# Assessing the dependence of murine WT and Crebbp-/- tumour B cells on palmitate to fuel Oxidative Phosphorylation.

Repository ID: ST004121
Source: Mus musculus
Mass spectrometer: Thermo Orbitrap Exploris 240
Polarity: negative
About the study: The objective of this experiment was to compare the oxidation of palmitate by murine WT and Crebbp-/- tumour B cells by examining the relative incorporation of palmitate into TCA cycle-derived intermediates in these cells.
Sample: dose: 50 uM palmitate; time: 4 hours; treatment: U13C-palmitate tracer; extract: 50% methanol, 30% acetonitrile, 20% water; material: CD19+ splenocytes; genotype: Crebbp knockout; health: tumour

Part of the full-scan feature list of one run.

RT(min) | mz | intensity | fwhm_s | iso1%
5.48 | 194.940 | 3.8e4 | 92 | -
5.49 | 106.041 | 3.7e5 | 8 | -
5.49 | 91.030 | 6.2e4 | 8 | -
5.49 | 136.052 | 4.1e4 | 23 | -
5.51 | 633.260 | 4.8e4 | 81 | -
5.53 | 173.057 | 1.2e5 | 16 | -
5.53 | 469.012 | 4.2e4 | 127 | -
5.54 | 79.957 | 1.0e5 | 18 | -
5.54 | 175.063 | 7.5e4 | 14 | -
5.56 | 173.958 | 1.1e5 | 81 | -
5.56 | 243.062 | 6.0e4 | 11 | -
5.57 | 73.030 | 5.5e5 | 191 | -
5.57 | 343.063 | 2.8e5 | 107 | -
5.57 | 290.029 | 8.1e4 | 82 | -
5.57 | 395.090 | 5.6e4 | 52 | -
5.59 | 74.025 | 1.1e5 | 6 | -
5.59 | 136.991 | 9.9e4 | 146 | -
5.59 | 235.954 | 9.9e4 | 87 | -
5.59 | 358.142 | 4.7e4 | 92 | -
5.62 | 95.980 | 1.6e5 | 192 | -
5.63 | 250.037 | 1.8e5 | 209 | -
5.63 | 174.955 | 7.0e4 | 78 | -
5.63 | 125.036 | 5.1e4 | 24 | -
5.65 | 124.122 | 7.6e5 | 5 | -
5.65 | 165.058 | 1.0e5 | 6 | -
5.65 | 168.059 | 4.9e4 | 212 | -
5.67 | 74.025 | 1.3e5 | 11 | -
5.67 | 122.968 | 4.1e4 | 84 | -
5.68 | 154.947 | 1.8e5 | 85 | -
5.68 | 308.057 | 5.1e4 | 81 | -
5.70 | 106.041 | 2.9e5 | 6 | -
5.71 | 143.046 | 4.0e5 | 11 | -
5.71 | 355.098 | 3.1e5 | 89 | -
5.71 | 373.092 | 1.9e5 | 11 | -
5.71 | 165.058 | 1.0e5 | 11 | -
5.71 | 444.166 | 7.7e4 | 10 | -
5.71 | 491.991 | 6.8e4 | 86 | -
5.71 | 399.124 | 6.5e4 | 83 | -
5.71 | 405.082 | 5.0e4 | 11 | -
5.71 | 425.105 | 4.7e4 | 9 | -
5.73 | 403.183 | 1.9e5 | 10 | 20
5.73 | 269.055 | 8.8e4 | 10 | -
5.73 | 166.050 | 6.7e4 | 46 | -
5.73 | 371.077 | 5.1e4 | 8 | -
5.73 | 255.060 | 4.5e4 | 11 | -
5.73 | 358.207 | 4.1e4 | 9 | -
5.74 | 296.074 | 6.9e5 | 11 | 10
5.74 | 139.007 | 3.5e5 | 149 | -
5.76 | 206.047 | 5.1e5 | 211 | -
5.76 | 116.072 | 2.5e5 | 12 | -
5.76 | 132.030 | 4.4e4 | 20 | -
5.76 | 654.239 | 4.2e4 | 78 | -
5.77 | 298.087 | 1.7e5 | 12 | -
5.77 | 505.151 | 6.3e4 | 84 | -
5.77 | 172.993 | 5.3e4 | 115 | -
5.79 | 300.039 | 1.5e5 | 75 | -
5.79 | 335.210 | 8.9e4 | 15 | -
5.79 | 527.133 | 4.5e4 | 75 | -
5.79 | 217.108 | 4.0e4 | 138 | -
5.81 | 78.919 | 4.5e5 | 5 | -
5.81 | 254.015 | 1.8e5 | 46 | -
5.81 | 123.116 | 9.9e4 | 12 | -
5.81 | 164.035 | 5.4e4 | 129 | -
5.82 | 315.002 | 2.8e5 | 9 | 10
5.82 | 313.004 | 2.5e5 | 10 | 14
5.84 | 200.023 | 4.0e4 | 13 | -
5.84 | 209.091 | 3.9e4 | 99 | -
5.84 | 375.190 | 3.7e4 | 11 | -
5.87 | 272.019 | 1.0e5 | 81 | -
5.88 | 254.882 | 5.2e5 | 14 | -
5.88 | 463.127 | 7.4e4 | 15 | -
5.88 | 312.011 | 6.5e4 | 80 | -
5.88 | 273.947 | 3.9e4 | 16 | -
5.90 | 140.919 | 2.0e5 | 13 | -
5.90 | 106.041 | 2.0e5 | 8 | -
5.90 | 332.859 | 1.3e5 | 14 | -
5.90 | 330.861 | 1.2e5 | 12 | -
5.90 | 461.129 | 8.8e4 | 14 | -
5.91 | 252.884 | 5.1e5 | 13 | -
5.91 | 292.005 | 1.3e5 | 14 | -
5.91 | 254.933 | 5.6e4 | 13 | -
5.91 | 224.763 | 4.5e4 | 14 | -
5.91 | 306.678 | 4.5e4 | 10 | -
5.91 | 271.960 | 4.1e4 | 13 | -
5.93 | 270.946 | 5.8e5 | 14 | 8
5.93 | 290.007 | 1.4e5 | 13 | -
5.93 | 222.765 | 5.9e4 | 14 | -
5.93 | 304.680 | 5.6e4 | 10 | -
5.93 | 269.961 | 5.6e4 | 12 | -
5.93 | 255.882 | 5.5e4 | 13 | -
5.93 | 184.109 | 4.9e4 | 130 | -
5.93 | 256.879 | 4.0e4 | 14 | -
5.93 | 358.880 | 3.8e4 | 85 | -
5.94 | 114.056 | 5.4e5 | 4 | -
5.94 | 252.935 | 5.7e4 | 13 | -
5.94 | 302.683 | 5.5e4 | 8 | -
5.96 | 142.917 | 1.9e5 | 14 | -
5.96 | 253.884 | 4.8e4 | 14 | -
5.96 | 267.962 | 3.8e4 | 12 | -
5.99 | 421.168 | 1.8e5 | 210 | -
